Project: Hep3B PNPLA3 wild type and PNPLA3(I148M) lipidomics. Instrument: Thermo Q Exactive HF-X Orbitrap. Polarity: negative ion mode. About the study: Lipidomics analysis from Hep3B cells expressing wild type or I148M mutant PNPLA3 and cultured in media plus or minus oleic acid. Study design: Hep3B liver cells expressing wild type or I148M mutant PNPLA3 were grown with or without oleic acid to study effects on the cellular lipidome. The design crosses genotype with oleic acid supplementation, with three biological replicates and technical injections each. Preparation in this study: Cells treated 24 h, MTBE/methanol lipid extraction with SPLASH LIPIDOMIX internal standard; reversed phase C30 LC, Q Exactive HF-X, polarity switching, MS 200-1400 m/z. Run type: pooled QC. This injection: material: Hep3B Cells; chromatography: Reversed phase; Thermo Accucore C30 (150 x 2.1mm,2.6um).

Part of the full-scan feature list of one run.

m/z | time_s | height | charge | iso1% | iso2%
652.4557 | 577 | 9.8e4 | 1 | 38 | -
314.1121 | 577 | 4.6e4 | - | - | -
778.4646 | 578 | 5.7e4 | - | - | -
978.4925 | 579 | 6.1e4 | - | - | -
972.4747 | 579 | 5.0e4 | - | - | -
890.4496 | 579 | 4.7e4 | - | - | -
874.5609 | 580 | 3.2e5 | 1 | 65 | 25
777.5389 | 580 | 2.5e5 | - | - | -
843.5200 | 580 | 1.5e5 | 1 | 36 | -
827.5541 | 580 | 1.2e5 | - | - | -
960.5197 | 580 | 6.3e4 | - | - | -
1040.4600 | 580 | 3.9e4 | - | - | -
242.4977 | 580 | 3.8e4 | - | - | -
1020.2221 | 581 | 1.6e5 | 1 | 66 | 26
1019.2213 | 581 | 1.5e5 | - | - | -
910.5039 | 581 | 1.1e5 | - | - | -
223.0279 | 582 | 1.8e5 | - | - | -
239.0594 | 582 | 1.1e5 | - | - | -
715.5117 | 583 | 1.2e5 | - | - | -
313.0785 | 583 | 1.0e5 | - | - | -
854.4962 | 583 | 9.8e4 | - | - | -
901.5053 | 583 | 7.8e4 | - | - | -
871.5375 | 583 | 6.6e4 | - | - | -
893.5355 | 584 | 9.6e4 | - | - | -
911.5077 | 584 | 6.9e4 | - | - | -
742.5476 | 584 | 6.6e4 | - | - | -
728.6034 | 584 | 5.5e4 | - | - | -
812.5445 | 584 | 5.3e4 | - | - | -
1084.6631 | 585 | 3.3e5 | 1 | 67 | 20
842.5166 | 585 | 3.3e5 | - | - | -
793.5032 | 585 | 2.2e5 | 1 | 53 | -
987.4756 | 585 | 1.1e5 | 1 | 59 | -
1339.7330 | 585 | 8.0e4 | 1 | 96 | -
1055.4630 | 585 | 5.2e4 | - | - | -
771.5760 | 585 | 4.8e4 | - | - | -
993.4935 | 586 | 2.0e5 | 1 | 53 | -
214.4642 | 586 | 1.7e5 | - | - | -
573.4159 | 586 | 1.5e5 | 1 | 36 | -
780.5189 | 586 | 1.1e5 | - | - | -
1587.0455 | 586 | 1.1e5 | - | - | -
781.5232 | 586 | 9.7e4 | - | - | -
850.2505 | 586 | 8.9e4 | - | - | -
474.2861 | 586 | 7.0e4 | - | - | -
1038.6591 | 586 | 5.7e4 | - | - | -
693.4714 | 587 | 3.5e5 | 1 | 56 | -
1225.7435 | 587 | 1.2e5 | 1 | 84 | -
1061.4802 | 587 | 8.4e4 | - | - | -
863.5064 | 587 | 7.1e4 | - | - | -
775.6169 | 587 | 6.8e4 | - | - | -
242.1760 | 587 | 4.8e4 | - | - | -
804.4803 | 588 | 2.9e5 | 1 | 43 | -
829.5922 | 588 | 8.3e4 | - | - | -
765.5766 | 588 | 7.4e4 | - | - | -
248.9526 | 588 | 7.0e4 | - | - | -
737.4564 | 588 | 6.6e4 | - | - | -
904.4871 | 588 | 5.9e4 | - | - | -
794.5552 | 589 | 9.6e4 | - | - | -
210.8836 | 589 | 7.2e4 | - | - | -
315.2539 | 589 | 4.8e4 | - | - | -
900.5763 | 590 | 2.1e5 | - | - | -
727.6003 | 591 | 1.4e5 | - | - | -
892.2534 | 591 | 6.7e4 | - | - | -
1621.0293 | 591 | 6.3e4 | - | - | -
833.4729 | 591 | 6.3e4 | - | - | -
645.4982 | 591 | 6.2e4 | - | - | -
901.5062 | 591 | 6.0e4 | - | - | -
214.4609 | 592 | 1.3e5 | - | - | -
1573.0841 | 592 | 8.0e4 | - | - | -
294.1793 | 592 | 7.6e4 | - | - | -
220.8771 | 592 | 7.0e4 | - | - | -
220.8892 | 592 | 6.8e4 | - | - | -
885.0266 | 592 | 6.3e4 | - | - | -
835.5253 | 593 | 3.4e5 | - | - | -
1768.0737 | 593 | 2.9e5 | 1 | 83 | 56
859.5866 | 593 | 2.5e5 | 1 | 65 | -
473.2825 | 593 | 2.3e5 | - | - | -
764.5237 | 593 | 2.0e5 | - | - | -
884.4357 | 593 | 1.4e5 | - | - | -
891.2341 | 593 | 1.4e5 | - | - | -
1613.0626 | 593 | 1.2e5 | 1 | 104 | -
1081.4783 | 593 | 1.1e5 | 1 | 82 | -
742.6321 | 593 | 1.1e5 | - | - | -
839.6185 | 593 | 1.1e5 | 1 | 65 | -
1149.4649 | 593 | 9.0e4 | - | - | -
1790.0555 | 593 | 7.2e4 | - | - | -
233.9302 | 593 | 6.8e4 | - | - | -
224.8798 | 593 | 6.0e4 | - | - | -
806.5366 | 593 | 5.5e4 | - | - | -
221.1347 | 593 | 4.9e4 | - | - | -
1013.4923 | 594 | 2.6e5 | 1 | 38 | -
1087.4955 | 594 | 2.0e5 | 1 | 46 | -
299.9189 | 594 | 1.8e5 | - | - | -
763.6032 | 594 | 1.7e5 | - | - | -
727.6480 | 594 | 1.3e5 | - | - | -
901.5798 | 594 | 1.3e5 | - | - | -
244.9851 | 594 | 1.2e5 | - | - | -
875.9336 | 594 | 1.1e5 | - | - | -
220.8834 | 594 | 7.7e4 | - | - | -
846.5295 | 594 | 7.0e4 | - | - | -
216.8793 | 594 | 6.2e4 | - | - | -
876.9208 | 594 | 5.8e4 | - | - | -
1640.0769 | 595 | 5.4e4 | - | - | -
212.9989 | 595 | 4.0e4 | - | - | -
482.3356 | 596 | 5.7e4 | - | - | -
922.6113 | 597 | 1.4e5 | 1 | 46 | -
743.6338 | 597 | 6.4e4 | - | - | -
830.5949 | 597 | 5.5e4 | - | - | -
232.9863 | 597 | 4.8e4 | - | - | -
719.5382 | 597 | 4.3e4 | - | - | -
721.0658 | 597 | 4.0e4 | - | - | -
804.4786 | 598 | 2.2e5 | - | - | -
754.4642 | 598 | 1.2e5 | 1 | 59 | -
740.5242 | 598 | 1.1e5 | - | - | -
872.4677 | 598 | 1.1e5 | 1 | 74 | -
866.4498 | 598 | 8.5e4 | - | - | -
207.0883 | 598 | 7.9e4 | - | - | -
787.4747 | 598 | 7.9e4 | - | - | -
850.4853 | 598 | 6.8e4 | - | - | -
940.4557 | 598 | 6.4e4 | - | - | -
822.4527 | 598 | 5.5e4 | - | - | -
311.2227 | 598 | 5.1e4 | - | - | -
937.5204 | 598 | 3.9e4 | - | - | -
718.4822 | 598 | 2.4e5 | - | - | -
756.5186 | 598 | 6.3e4 | - | - | -
816.4362 | 598 | 3.8e4 | - | - | -
763.5618 | 599 | 2.3e5 | 1 | 44 | -
868.5321 | 599 | 1.3e5 | - | - | -
329.0325 | 599 | 8.6e4 | - | - | -
264.9345 | 599 | 4.9e4 | - | - | -
530.3098 | 599 | 4.6e4 | - | - | -
329.2335 | 599 | 4.1e4 | - | - | -
250.9645 | 600 | 3.9e4 | - | - | -
780.4805 | 601 | 1.0e5 | 1 | 61 | -
384.9354 | 601 | 5.4e4 | - | - | -
356.1439 | 602 | 4.0e4 | - | - | -
730.5481 | 603 | 1.7e5 | 1 | 54 | -
863.5635 | 603 | 1.4e5 | - | - | -
529.3902 | 603 | 7.7e4 | - | - | -
1298.7667 | 603 | 6.4e4 | - | - | -
676.4928 | 604 | 7.7e4 | - | - | -
1110.6922 | 604 | 6.1e4 | - | - | -
809.5620 | 604 | 4.8e4 | - | - | -
892.4718 | 604 | 4.6e4 | - | - | -
813.4924 | 604 | 4.5e4 | - | - | -
297.2435 | 604 | 4.5e4 | - | - | -
830.4942 | 605 | 2.0e5 | - | - | -
898.4833 | 605 | 7.5e4 | - | - | -
876.5022 | 605 | 6.2e4 | - | - | -
741.5286 | 605 | 5.1e4 | - | - | -
227.0922 | 605 | 5.0e4 | - | - | -
732.5198 | 605 | 4.1e4 | - | - | -
759.5623 | 606 | 2.8e5 | 1 | 39 | -
862.5609 | 606 | 2.7e5 | - | - | -
785.5367 | 606 | 1.4e5 | - | - | -
1297.7623 | 606 | 6.2e4 | - | - | -
927.5224 | 606 | 5.2e4 | - | - | -
1539.0441 | 606 | 4.1e4 | - | - | -
824.1165 | 606 | 9.3e4 | 3 | 231 | -
1029.5112 | 606 | 6.2e4 | - | - | -
1588.0595 | 606 | 5.3e4 | 1 | 115 | -
206.3873 | 606 | 4.4e4 | - | - | -
1512.0241 | 606 | 4.4e4 | - | - | -
825.6396 | 607 | 9.5e4 | - | - | -
1109.6953 | 607 | 6.6e4 | - | - | -
1090.4753 | 607 | 5.4e4 | - | - | -
1096.4958 | 607 | 5.0e4 | - | - | -
215.0921 | 607 | 4.8e4 | - | - | -
763.5097 | 608 | 2.5e5 | - | - | -
960.5199 | 608 | 2.5e5 | 1 | 56 | 21
1604.0916 | 608 | 2.1e5 | 1 | 97 | 49
825.4570 | 608 | 1.3e5 | - | - | -
845.5200 | 608 | 1.1e5 | - | - | -
766.5293 | 608 | 9.1e4 | - | - | -
206.1415 | 608 | 7.1e4 | - | - | -
926.5917 | 608 | 6.4e4 | - | - | -
938.5255 | 608 | 6.0e4 | 1 | 85 | -
878.5768 | 608 | 5.2e4 | - | - | -
848.4680 | 608 | 4.9e4 | - | - | -
782.5343 | 608 | 4.3e4 | - | - | -
835.5317 | 609 | 3.4e5 | - | - | -
1848.2151 | 609 | 1.3e5 | 1 | 79 | 48
1028.5076 | 609 | 1.2e5 | - | - | -
1022.4903 | 609 | 8.9e4 | - | - | -
908.5069 | 609 | 8.3e4 | - | - | -
206.1359 | 609 | 7.6e4 | - | - | -
1580.0890 | 609 | 5.7e4 | 1 | 110 | -
1063.6926 | 609 | 4.8e4 | - | - | -
499.4353 | 609 | 4.7e4 | - | - | -
1006.5133 | 609 | 4.0e4 | - | - | -
1022.6618 | 610 | 3.2e5 | 1 | 59 | 26
1136.6566 | 610 | 2.2e5 | 1 | 88 | 30
954.5022 | 610 | 1.9e5 | 1 | 49 | -
814.5174 | 610 | 1.2e5 | - | - | -
825.9879 | 610 | 5.1e4 | - | - | -
702.5064 | 611 | 1.1e5 | - | - | -
817.6890 | 611 | 8.8e4 | - | - | -
1204.6443 | 611 | 8.0e4 | - | - | -
824.9978 | 611 | 7.8e4 | - | - | -
1630.1048 | 611 | 7.2e4 | 1 | 114 | -
724.4940 | 612 | 7.2e4 | - | - | -
